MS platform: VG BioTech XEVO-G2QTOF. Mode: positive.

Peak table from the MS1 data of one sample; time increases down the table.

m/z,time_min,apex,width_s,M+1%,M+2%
146.980,11.59,5.5e2,3,-,-
809.529,11.59,7.6e2,1,-,-
656.532,11.59,4.1e2,1,56,-
338.343,11.59,3.6e2,0,-,-
429.246,11.59,3.6e2,1,-,-
508.455,11.59,3.4e2,1,-,-
700.539,11.59,3.0e2,1,-,-
766.519,11.59,5.8e2,2,30,-
722.491,11.59,5.6e2,1,-,-
391.290,11.59,4.0e2,1,-,-
679.469,11.60,3.2e2,1,-,-
568.470,11.60,4.0e2,2,-,-
171.143,11.60,3.3e2,1,-,-
464.430,11.60,3.3e2,2,-,-
144.987,11.61,4.6e2,1,-,-
678.470,11.61,4.3e2,1,-,-
502.343,11.61,3.0e2,1,-,-
854.577,11.61,3.0e2,1,-,-
524.457,11.61,4.1e2,1,-,-
810.555,11.61,3.5e2,1,-,-
338.346,11.61,3.5e2,1,-,-
656.539,11.61,5.5e2,1,-,-
349.179,11.61,4.9e2,0,-,-
809.576,11.61,3.4e2,1,-,-
111.019,11.61,4.1e2,2,-,-
853.551,11.61,3.4e2,3,-,-
545.392,11.62,6.2e2,2,-,-
457.317,11.62,4.4e2,1,-,-
351.200,11.62,3.1e2,1,-,-
367.187,11.62,4.1e2,2,-,-
104.107,11.63,8.1e2,15,-,-
171.153,11.63,4.9e2,1,-,-
809.550,11.63,7.4e2,1,-,-
634.429,11.63,3.3e2,1,-,-
656.512,11.63,4.0e2,1,-,-
568.475,11.63,3.7e2,2,-,-
130.157,11.63,5.8e2,1,-,-
853.539,11.63,3.2e2,1,-,-
546.387,11.63,3.0e2,1,-,-
501.373,11.63,2.9e2,1,-,-
809.565,11.63,4.5e2,1,-,-
365.171,11.64,4.4e2,1,-,-
524.444,11.64,3.2e2,1,-,-
700.550,11.64,4.1e2,1,-,-
545.380,11.64,7.0e2,2,-,-
677.445,11.64,5.4e2,1,-,-
338.342,11.64,3.8e2,2,-,-
235.183,11.64,3.1e2,1,-,-
153.138,11.65,6.9e2,4,-,-
501.363,11.65,5.0e2,1,39,-
171.147,11.65,4.4e2,1,-,-
351.194,11.65,3.4e2,1,-,-
722.507,11.65,3.0e2,1,45,-
100.076,11.65,2.9e2,2,-,-
853.568,11.65,5.0e2,2,-,-
457.323,11.65,3.1e2,1,-,-
281.297,11.65,4.1e2,3,-,-
335.193,11.65,4.1e2,2,-,-
351.190,11.65,3.0e2,1,-,-
721.490,11.66,7.2e2,2,-,-
245.111,11.66,5.4e2,1,-,-
677.455,11.66,7.2e2,1,45,-
236.141,11.66,3.2e2,1,-,-
766.520,11.66,2.9e2,1,-,-
633.427,11.66,4.9e2,2,-,-
501.353,11.66,4.0e2,1,45,-
245.123,11.66,4.0e2,1,-,-
245.115,11.66,8.0e2,2,17,-
589.415,11.66,4.2e2,1,-,-
254.153,11.66,4.2e2,1,-,-
234.965,11.66,3.8e2,1,-,-
171.144,11.67,3.1e2,1,-,-
809.553,11.67,3.6e2,1,-,-
349.179,11.67,3.7e2,1,-,-
413.304,11.68,3.7e2,1,-,-
234.961,11.68,3.5e2,1,-,-
143.124,11.68,3.0e2,2,-,-
245.118,11.68,6.7e2,3,-,-
335.200,11.68,4.8e2,1,-,-
765.527,11.68,4.1e2,1,44,-
254.156,11.68,3.4e2,1,-,-
354.410,11.68,3.2e2,1,-,-
351.194,11.69,3.5e2,1,-,-
589.413,11.69,3.0e2,2,-,-
419.316,11.69,7.1e2,7,-,-
721.496,11.69,5.0e2,3,-,-
349.183,11.69,3.9e2,1,-,-
240.155,11.69,3.1e2,1,-,-
633.444,11.69,3.7e2,1,-,-
353.208,11.69,3.1e2,1,-,-
677.472,11.70,3.9e2,1,-,-
633.434,11.71,5.1e2,1,48,-
457.278,11.71,6.2e2,1,23,-
525.241,11.71,3.3e2,2,-,-
351.198,11.71,4.7e2,1,-,-
354.412,11.71,3.1e2,1,-,-
677.449,11.71,3.1e2,3,-,-
236.144,11.71,5.2e2,1,-,-
349.187,11.71,4.0e2,1,-,-
143.128,11.72,2.9e2,1,-,-
351.187,11.72,3.2e2,1,-,-
254.152,11.72,4.1e2,1,-,-
809.532,11.72,3.2e2,1,-,-
589.401,11.72,3.1e2,1,-,-
419.308,11.73,5.0e2,2,-,-
637.399,11.73,3.4e2,1,22,-
457.273,11.73,7.6e2,4,-,-
365.172,11.73,3.0e2,1,-,-
245.108,11.73,4.7e2,1,-,-
289.131,11.73,3.5e2,1,-,-
525.242,11.73,3.3e2,1,-,-
153.140,11.74,5.9e2,1,-,-
351.190,11.74,5.2e2,1,-,-
363.165,11.74,2.9e2,1,-,-
509.317,11.74,4.5e2,1,-,-
233.080,11.74,3.1e2,1,-,-
367.189,11.74,4.0e2,3,-,-
236.149,11.74,3.2e2,2,-,-
501.363,11.74,3.0e2,1,-,-
363.157,11.75,3.0e2,2,-,-
399.193,11.75,3.7e2,1,-,-
143.126,11.75,3.1e2,2,-,-
153.137,11.75,6.4e2,2,-,-
637.415,11.75,4.5e2,2,-,-
225.169,11.76,3.0e2,1,-,-
349.179,11.76,6.3e2,2,-,-
236.141,11.76,3.4e2,1,-,-
254.154,11.76,4.8e2,2,-,-
458.275,11.76,3.3e2,1,-,-
419.325,11.77,3.8e2,1,-,-
171.144,11.77,3.3e2,1,-,-
367.194,11.77,3.0e2,1,-,-
349.174,11.78,4.8e2,2,-,-
637.396,11.78,3.6e2,1,-,-
128.106,11.78,7.4e2,4,-,-
351.190,11.79,5.8e2,0,-,-
245.111,11.79,7.5e2,2,-,-
240.157,11.79,2.9e2,0,-,-
171.148,11.79,5.9e2,1,-,-
130.156,11.79,3.5e2,1,-,-
245.114,11.79,8.0e2,2,-,-
637.417,11.79,3.9e2,0,-,-
351.193,11.79,3.9e2,1,-,-
124.086,11.80,5.8e2,3,-,-
153.139,11.80,5.3e2,4,-,-
124.088,11.80,4.5e2,1,-,-
235.182,11.80,3.2e2,1,-,-
289.141,11.81,6.3e2,2,16,-
367.188,11.81,4.0e2,3,-,-
144.976,11.81,3.4e2,1,-,-
335.196,11.81,5.8e2,3,-,-
637.405,11.81,4.5e2,1,40,-
236.962,11.82,3.1e2,1,-,-
289.146,11.82,4.0e2,3,-,-
365.167,11.82,2.9e2,3,-,-
354.409,11.82,3.3e2,1,-,-
254.151,11.83,5.5e2,1,-,-
153.135,11.83,5.2e2,3,-,-
111.018,11.83,3.5e2,1,-,-
234.964,11.83,2.9e2,1,-,-
236.965,11.83,3.0e2,1,-,-
153.140,11.83,6.3e2,1,-,-
525.219,11.84,3.7e2,1,-,-
289.141,11.84,6.6e2,1,-,-
170.098,11.84,3.1e2,1,-,-
335.198,11.84,5.1e2,1,-,-
365.169,11.84,3.7e2,1,31,-
124.091,11.85,3.9e2,1,-,-
525.228,11.85,3.4e2,2,-,-
354.412,11.85,3.4e2,1,32,-
104.107,11.85,6.6e2,7,-,-
254.156,11.85,4.6e2,1,-,-
236.142,11.85,5.1e2,2,-,-
525.220,11.86,5.0e2,1,-,-
813.497,11.86,6.0e2,2,-,-
171.154,11.86,4.0e2,1,-,-
130.159,11.86,5.3e2,1,-,-
367.188,11.86,5.3e2,2,-,-
240.162,11.86,3.1e2,2,-,-
381.166,11.86,3.0e2,1,-,-
813.489,11.87,6.1e2,1,40,-
124.086,11.87,7.2e2,1,-,-
335.198,11.87,5.3e2,3,-,-
351.191,11.88,3.6e2,1,-,-
289.141,11.89,6.7e2,2,-,-
254.153,11.89,3.9e2,1,-,-
130.159,11.89,5.2e2,2,-,-
289.149,11.89,3.4e2,1,-,-
813.501,11.89,3.1e2,1,60,-
143.123,11.90,3.4e2,1,-,-
335.203,11.90,3.4e2,1,-,-
367.191,11.90,3.1e2,1,-,-
236.140,11.90,4.0e2,1,-,-
351.197,11.91,3.3e2,1,-,-
236.962,11.91,4.5e2,2,-,-
365.170,11.91,3.5e2,1,-,-
234.963,11.91,5.3e2,1,-,-
526.318,11.91,3.9e2,1,54,-
349.193,11.91,3.9e2,1,-,-
363.154,11.91,3.0e2,7,-,-
245.122,11.92,3.8e2,1,-,-
289.136,11.92,4.5e2,4,-,-
245.118,11.92,4.4e2,1,-,-
335.197,11.93,4.7e2,1,-,-
234.958,11.93,3.2e2,1,-,-
351.194,11.93,3.8e2,1,-,-
153.144,11.93,3.8e2,1,-,-
289.141,11.93,3.6e2,1,-,-
837.561,11.93,3.1e2,1,-,-
349.170,11.93,3.4e2,1,-,-
245.114,11.94,7.4e2,4,-,-
111.020,11.94,3.7e2,4,-,-
254.159,11.94,3.0e2,1,-,-
837.588,11.94,4.4e2,2,-,-
335.204,11.94,4.3e2,2,-,-
881.592,11.94,5.9e2,2,-,-
504.302,11.94,3.5e2,3,47,-
838.578,11.94,3.2e2,2,29,-
925.630,11.97,3.4e2,2,48,-
794.539,11.97,2.9e2,2,-,-
289.141,11.97,4.9e2,4,-,-
367.188,11.97,4.4e2,3,-,-
349.184,11.97,4.2e2,1,-,-
837.575,11.97,5.6e2,1,-,-
925.616,11.97,4.1e2,1,-,-
353.210,11.97,3.3e2,1,-,-
236.144,11.98,4.7e2,2,-,-
881.587,11.98,6.1e2,0,-,-
254.153,11.98,3.9e2,1,-,-
338.350,11.98,3.6e2,1,23,-
838.568,11.98,2.9e2,1,-,-
705.510,11.99,2.9e2,1,-,-
351.192,11.99,4.0e2,1,-,-
365.176,11.99,3.3e2,2,-,-
234.959,11.99,3.2e2,1,-,-
882.598,11.99,2.9e2,4,-,-
245.121,11.99,5.6e2,2,-,-
335.197,11.99,4.8e2,1,-,-
662.474,11.99,3.4e2,1,-,-
881.599,12.00,4.3e2,2,-,-
706.499,12.00,4.2e2,1,-,-
705.486,12.00,7.4e2,2,-,-
349.178,12.00,5.8e2,2,-,-
236.963,12.00,4.6e2,3,-,-
705.495,12.00,7.2e2,5,-,-
837.580,12.01,5.0e2,1,47,28
171.149,12.01,6.5e2,6,-,-
749.525,12.01,6.5e2,4,-,-
525.225,12.01,4.1e2,1,-,-
793.537,12.01,5.7e2,3,-,-
617.431,12.01,4.6e2,1,-,-
100.074,12.01,3.1e2,2,-,-
236.140,12.02,3.7e2,1,-,-
838.570,12.02,3.8e2,1,-,-
661.471,12.02,7.1e2,1,-,-
793.546,12.02,6.8e2,5,-,-
130.158,12.02,6.1e2,3,-,-
367.182,12.02,3.7e2,1,-,-
338.336,12.02,2.9e2,1,-,-
925.623,12.02,3.2e2,2,-,-
661.464,12.02,7.3e2,3,-,-
573.408,12.02,4.6e2,1,-,-
367.188,12.02,3.1e2,2,-,-
111.020,12.03,3.6e2,1,-,-
837.578,12.03,5.2e2,2,-,-
234.962,12.03,4.2e2,3,-,-
573.420,12.03,4.0e2,1,-,-
351.189,12.03,4.9e2,1,-,-
662.469,12.03,3.1e2,1,-,-
365.174,12.03,3.1e2,1,-,-
289.138,12.04,5.2e2,3,-,-
881.610,12.04,3.1e2,1,46,-
335.199,12.04,6.0e2,4,-,-
254.156,12.04,3.8e2,2,-,-
705.484,12.04,4.7e2,1,-,-
367.178,12.04,3.5e2,1,-,-
525.237,12.04,3.3e2,2,-,-
367.194,12.04,3.2e2,1,-,-
146.980,12.04,5.4e2,3,-,-
233.078,12.04,3.5e2,1,-,-
529.387,12.04,4.1e2,2,-,-
640.535,12.05,3.0e2,1,-,-
661.474,12.05,3.9e2,2,-,-
354.409,12.05,3.6e2,1,-,-
706.494,12.05,3.4e2,1,-,-
529.379,12.05,2.9e2,1,-,-
661.464,12.05,5.0e2,1,-,-
794.557,12.06,3.4e2,2,-,-
349.178,12.06,6.2e2,1,-,-
104.108,12.06,7.4e2,1,-,-
485.361,12.06,3.7e2,3,-,-
338.342,12.07,5.4e2,5,-,-
793.551,12.07,4.5e2,2,-,-
236.966,12.07,4.4e2,1,-,-
441.333,12.07,2.9e2,1,-,-
142.097,12.07,2.9e2,0,-,-
573.409,12.07,3.3e2,2,45,-
236.963,12.07,4.8e2,3,-,-
661.465,12.07,4.7e2,2,-,-
335.202,12.08,4.7e2,0,-,-
236.144,12.08,5.2e2,2,-,-
617.443,12.08,3.4e2,2,-,-
367.189,12.08,4.1e2,1,-,-
525.229,12.08,3.5e2,2,-,-
245.114,12.08,7.7e2,1,-,-
335.198,12.08,5.8e2,2,-,-
279.095,12.09,3.0e2,1,-,-
363.161,12.09,2.9e2,1,-,-
349.179,12.09,5.4e2,2,-,-
466.329,12.09,3.2e2,1,-,-
234.966,12.10,4.8e2,2,-,-
705.481,12.10,3.8e2,3,-,-
351.193,12.10,3.7e2,2,-,-
529.381,12.10,2.9e2,1,-,-
367.184,12.10,3.6e2,1,-,-
254.155,12.10,4.1e2,3,-,-
130.158,12.10,5.9e2,4,-,-
441.324,12.10,2.9e2,3,-,-
338.337,12.10,3.3e2,2,-,-
573.415,12.10,3.1e2,1,-,-
234.961,12.11,4.7e2,1,-,-
467.334,12.11,4.5e2,1,-,-
111.021,12.11,3.4e2,2,-,-
466.340,12.12,8.0e2,3,-,-
335.196,12.12,6.3e2,1,-,-
254.152,12.12,4.2e2,2,-,-
349.183,12.12,6.0e2,1,-,-
234.966,12.12,3.8e2,1,-,-
354.411,12.13,3.7e2,2,-,-
104.105,12.13,6.1e2,1,-,-
234.957,12.13,3.4e2,1,-,-
335.197,12.14,5.6e2,4,-,-
236.962,12.14,3.8e2,1,-,-
338.349,12.14,3.5e2,1,-,-
289.141,12.14,6.5e2,9,-,-
349.175,12.14,5.2e2,1,-,-
236.142,12.14,3.4e2,1,-,-
130.163,12.14,3.1e2,1,-,-
427.386,12.15,7.4e2,0,-,-
144.985,12.15,6.4e2,1,-,-
234.967,12.15,3.5e2,1,-,-
351.186,12.15,3.1e2,4,-,-
234.962,12.15,6.8e2,1,-,-
171.149,12.15,6.7e2,3,9,-
146.980,12.15,5.2e2,4,-,-
525.229,12.15,3.7e2,1,-,-
111.020,12.15,3.1e2,2,-,-
381.158,12.15,3.0e2,1,-,-
236.146,12.15,3.0e2,1,-,-
466.336,12.16,5.9e2,1,43,-
240.157,12.16,3.0e2,2,-,-
427.383,12.16,6.8e2,3,-,-
245.115,12.17,7.5e2,5,14,-
349.178,12.17,5.4e2,2,27,-
233.081,12.17,3.7e2,1,-,-
427.368,12.18,3.6e2,1,-,-
234.968,12.18,2.9e2,1,-,-
236.962,12.19,4.5e2,4,-,-
349.171,12.19,4.3e2,2,-,-
254.152,12.19,3.6e2,2,-,-
236.144,12.20,3.8e2,2,-,-
353.209,12.21,3.0e2,1,-,-
351.190,12.21,3.4e2,1,22,-
234.960,12.22,5.3e2,1,-,-
335.198,12.22,4.6e2,1,-,-
128.106,12.22,5.2e2,5,-,-
111.017,12.22,4.3e2,1,-,-
465.336,12.22,5.2e2,1,-,-
146.980,12.23,4.2e2,1,-,-
365.171,12.23,3.5e2,3,-,-
236.143,12.23,4.6e2,3,-,-
234.962,12.23,4.2e2,1,-,-
236.967,12.23,4.7e2,1,-,-
335.194,12.23,5.4e2,1,-,-
367.186,12.24,4.0e2,2,-,-
153.138,12.24,6.2e2,6,-,-
146.978,12.24,3.7e2,3,-,-
465.345,12.24,3.6e2,1,-,-
236.957,12.25,3.5e2,1,-,-
146.981,12.25,3.9e2,3,-,-
349.176,12.25,3.7e2,2,-,-
128.106,12.26,6.2e2,4,-,-
111.019,12.26,3.1e2,1,-,-
146.978,12.27,4.6e2,1,-,-
525.225,12.27,3.3e2,3,34,-
289.145,12.27,4.7e2,1,-,-
349.173,12.27,5.1e2,1,28,-
365.176,12.28,3.2e2,1,-,-
104.107,12.28,8.1e2,15,-,-
351.187,12.28,3.7e2,1,-,-
351.192,12.29,3.9e2,1,-,-
363.154,12.29,3.5e2,2,-,-
236.963,12.29,6.1e2,2,-,-
245.114,12.30,8.0e2,7,-,-
240.156,12.30,3.2e2,1,-,-
367.180,12.30,4.2e2,1,-,-
234.956,12.30,3.1e2,1,-,-
335.205,12.31,4.7e2,1,-,-
128.108,12.31,6.3e2,1,-,-
365.170,12.32,3.3e2,2,-,-
